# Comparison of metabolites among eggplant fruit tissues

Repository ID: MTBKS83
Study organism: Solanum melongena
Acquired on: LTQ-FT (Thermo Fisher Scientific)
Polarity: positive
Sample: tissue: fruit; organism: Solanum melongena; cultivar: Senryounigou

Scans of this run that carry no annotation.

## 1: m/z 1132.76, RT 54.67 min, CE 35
m/z: 1101.45; Int: 100

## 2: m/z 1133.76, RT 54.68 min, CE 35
m/z: 1101.45; Int: 100 / m/z: 1102.48; Int: 52

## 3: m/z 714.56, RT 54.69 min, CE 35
m/z: 534.35; Int: 22 / m/z: 696.37; Int: 100

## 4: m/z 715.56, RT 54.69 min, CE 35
m/z: 534.41; Int: 20 / m/z: 535.36; Int: 6 / m/z: 552.05; Int: 6 / m/z: 696.38; Int: 100 / m/z: 697.43; Int: 34

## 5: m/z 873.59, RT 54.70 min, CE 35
m/z: 533.31; Int: 54 / m/z: 534.35; Int: 21 / m/z: 535.37; Int: 5 / m/z: 592.33; Int: 18 / m/z: 593.40; Int: 100 /
m/z: 594.35; Int: 40 / m/z: 595.34; Int: 8

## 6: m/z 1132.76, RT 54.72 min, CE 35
m/z: 1043.45; Int: 5 / m/z: 1101.44; Int: 100

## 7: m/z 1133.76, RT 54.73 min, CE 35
m/z: 1100.90; Int: 6 / m/z: 1101.51; Int: 100 / m/z: 1102.50; Int: 47

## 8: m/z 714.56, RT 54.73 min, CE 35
m/z: 534.38; Int: 17 / m/z: 696.35; Int: 100 / m/z: 697.42; Int: 4

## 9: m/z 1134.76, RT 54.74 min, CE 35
m/z: 1101.50; Int: 100 / m/z: 1102.48; Int: 84 / m/z: 1103.49; Int: 21

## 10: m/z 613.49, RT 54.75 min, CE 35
m/z: 335.42; Int: 11 / m/z: 337.39; Int: 13 / m/z: 489.55; Int: 14 / m/z: 503.31; Int: 30 / m/z: 504.47; Int: 15 /
m/z: 521.43; Int: 40 / m/z: 539.48; Int: 30 / m/z: 540.59; Int: 11 / m/z: 595.53; Int: 100 / m/z: 596.53; Int: 35

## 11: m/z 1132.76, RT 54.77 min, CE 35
m/z: 1101.42; Int: 100

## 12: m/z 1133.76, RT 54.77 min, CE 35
m/z: 1101.45; Int: 100 / m/z: 1102.48; Int: 48
